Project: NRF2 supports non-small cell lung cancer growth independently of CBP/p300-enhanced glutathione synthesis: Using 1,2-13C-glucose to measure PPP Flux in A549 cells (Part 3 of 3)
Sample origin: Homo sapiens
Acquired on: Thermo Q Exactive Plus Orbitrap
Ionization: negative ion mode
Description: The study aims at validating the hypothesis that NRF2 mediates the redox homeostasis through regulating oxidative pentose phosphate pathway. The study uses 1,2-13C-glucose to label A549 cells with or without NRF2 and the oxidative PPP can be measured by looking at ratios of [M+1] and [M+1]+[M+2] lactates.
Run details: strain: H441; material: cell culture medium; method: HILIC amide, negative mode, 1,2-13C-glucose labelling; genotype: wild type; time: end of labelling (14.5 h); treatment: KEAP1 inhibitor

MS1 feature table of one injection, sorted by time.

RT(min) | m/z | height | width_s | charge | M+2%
7.45 | 116.933 | 4.1e5 | 1 | - | -
7.47 | 142.019 | 2.6e5 | 4 | - | -
7.47 | 137.026 | 8.5e4 | 4 | - | -
7.47 | 116.923 | 8.0e4 | 5 | - | -
7.47 | 61.020 | 1.3e5 | 1 | - | -
7.48 | 94.979 | 1.3e6 | 3 | - | -
7.49 | 116.933 | 4.1e5 | 2 | - | -
7.49 | 217.011 | 1.5e5 | 10 | - | -
7.49 | 383.317 | 1.1e5 | 3 | - | -
7.49 | 173.031 | 7.4e4 | 8 | - | -
7.50 | 125.899 | 1.9e5 | 8 | - | -
7.50 | 76.969 | 1.3e5 | 7 | - | -
7.50 | 155.063 | 1.1e5 | 8 | - | -
7.51 | 99.924 | 1.4e5 | 11 | - | -
7.52 | 137.026 | 9.7e4 | 5 | - | -
7.53 | 142.019 | 2.7e5 | 14 | - | -
7.54 | 116.923 | 8.4e4 | 4 | - | -
7.55 | 94.979 | 1.3e6 | 1 | - | -
7.55 | 116.968 | 1.1e5 | 8 | - | -
7.55 | 172.950 | 8.0e4 | 15 | - | -
7.56 | 76.969 | 1.3e5 | 3 | - | -
7.57 | 125.899 | 1.8e5 | 3 | - | -
7.57 | 61.019 | 1.8e5 | 3 | - | -
7.57 | 217.011 | 1.5e5 | 3 | - | -
7.58 | 173.045 | 1.1e5 | 46 | - | -
7.58 | 243.033 | 7.7e4 | 6 | - | -
7.58 | 154.938 | 1.1e5 | 6 | - | -
7.60 | 125.899 | 1.7e5 | 1 | - | -
7.60 | 172.965 | 8.8e4 | 25 | - | -
7.60 | 137.026 | 7.5e4 | 4 | - | -
7.60 | 172.884 | 7.5e4 | 6 | - | -
7.60 | 96.968 | 7.6e5 | 10 | - | -
7.60 | 99.924 | 1.4e5 | 16 | - | -
7.61 | 172.949 | 8.6e4 | 2 | - | -
7.62 | 135.944 | 1.1e6 | 44 | - | -
7.62 | 60.019 | 1.9e5 | 1 | - | -
7.63 | 76.969 | 1.3e5 | 4 | - | -
7.64 | 114.935 | 9.0e5 | 14 | - | -
7.64 | 116.933 | 4.2e5 | 5 | - | -
7.64 | 155.063 | 1.1e5 | 6 | - | -
7.64 | 116.968 | 1.0e5 | 6 | - | -
7.64 | 116.923 | 9.5e4 | 8 | - | -
7.64 | 173.031 | 7.4e4 | 6 | - | -
7.64 | 61.019 | 1.6e5 | 3 | - | -
7.64 | 60.031 | 1.5e5 | 6 | - | -
7.64 | 393.905 | 7.2e4 | 17 | - | -
7.64 | 60.019 | 2.1e5 | 2 | - | -
7.64 | 125.899 | 1.9e5 | 4 | - | -
7.66 | 137.026 | 8.6e4 | 2 | - | -
7.67 | 137.026 | 9.8e4 | 5 | - | -
7.68 | 125.899 | 2.1e5 | 4 | - | -
7.68 | 243.033 | 8.1e4 | 6 | - | -
7.69 | 109.040 | 7.0e4 | 19 | - | -
7.70 | 134.046 | 6.1e5 | 7 | - | -
7.70 | 116.923 | 9.9e4 | 6 | - | -
7.70 | 172.965 | 8.4e4 | 8 | - | -
7.70 | 268.094 | 7.6e4 | 9 | - | -
7.70 | 155.065 | 8.6e4 | 2 | - | -
7.70 | 172.949 | 8.2e4 | 9 | - | -
7.72 | 76.969 | 1.2e5 | 2 | - | -
7.73 | 96.968 | 7.2e5 | 1 | - | -
7.73 | 172.884 | 7.6e4 | 8 | - | -
7.74 | 134.046 | 6.0e5 | 2 | - | -
7.74 | 116.933 | 4.7e5 | 7 | - | -
7.74 | 76.969 | 1.2e5 | 1 | - | -
7.74 | 154.938 | 1.2e5 | 8 | - | -
7.74 | 116.886 | 1.1e5 | 8 | - | -
7.74 | 197.997 | 7.0e4 | 9 | - | -
7.75 | 114.935 | 9.6e5 | 5 | - | -
7.75 | 76.969 | 1.3e5 | 3 | - | -
7.76 | 125.899 | 2.0e5 | 6 | - | -
7.76 | 137.026 | 1.0e5 | 2 | - | -
7.77 | 134.046 | 6.4e5 | 5 | - | -
7.77 | 142.019 | 2.5e5 | 1 | - | -
7.78 | 155.063 | 1.2e5 | 6 | - | -
7.78 | 116.923 | 1.0e5 | 4 | - | -
7.78 | 172.949 | 8.7e4 | 11 | - | -
7.78 | 173.031 | 7.4e4 | 5 | - | -
7.79 | 116.968 | 1.0e5 | 6 | - | -
7.79 | 114.935 | 9.7e5 | 3 | - | -
7.80 | 125.899 | 2.1e5 | 2 | - | -
7.81 | 137.026 | 9.7e4 | 1 | - | -
7.82 | 142.019 | 2.7e5 | 6 | - | -
7.82 | 61.971 | 2.6e5 | 4 | - | -
7.82 | 125.899 | 2.0e5 | 3 | - | -
7.82 | 172.883 | 7.1e4 | 4 | - | -
7.83 | 114.935 | 1.0e6 | 2 | - | -
7.83 | 60.001 | 1.5e5 | 4 | - | -
7.83 | 116.923 | 8.6e4 | 7 | - | -
7.83 | 116.933 | 4.4e5 | 3 | - | -
7.83 | 60.019 | 1.9e5 | 2 | - | -
7.85 | 116.933 | 4.4e5 | 2 | - | -
7.87 | 76.969 | 1.2e5 | 5 | - | -
7.87 | 125.899 | 1.9e5 | 2 | - | -
7.87 | 116.923 | 9.4e4 | 7 | - | -
7.88 | 134.046 | 6.0e5 | 3 | - | -
7.90 | 125.899 | 1.9e5 | 2 | - | -
7.91 | 116.933 | 5.0e5 | 2 | - | -
7.91 | 142.019 | 2.6e5 | 4 | - | -
7.92 | 116.968 | 1.1e5 | 3 | - | -
7.92 | 125.899 | 1.7e5 | 1 | - | -
7.96 | 76.969 | 1.2e5 | 3 | - | -
7.97 | 125.899 | 2.5e5 | 3 | - | -
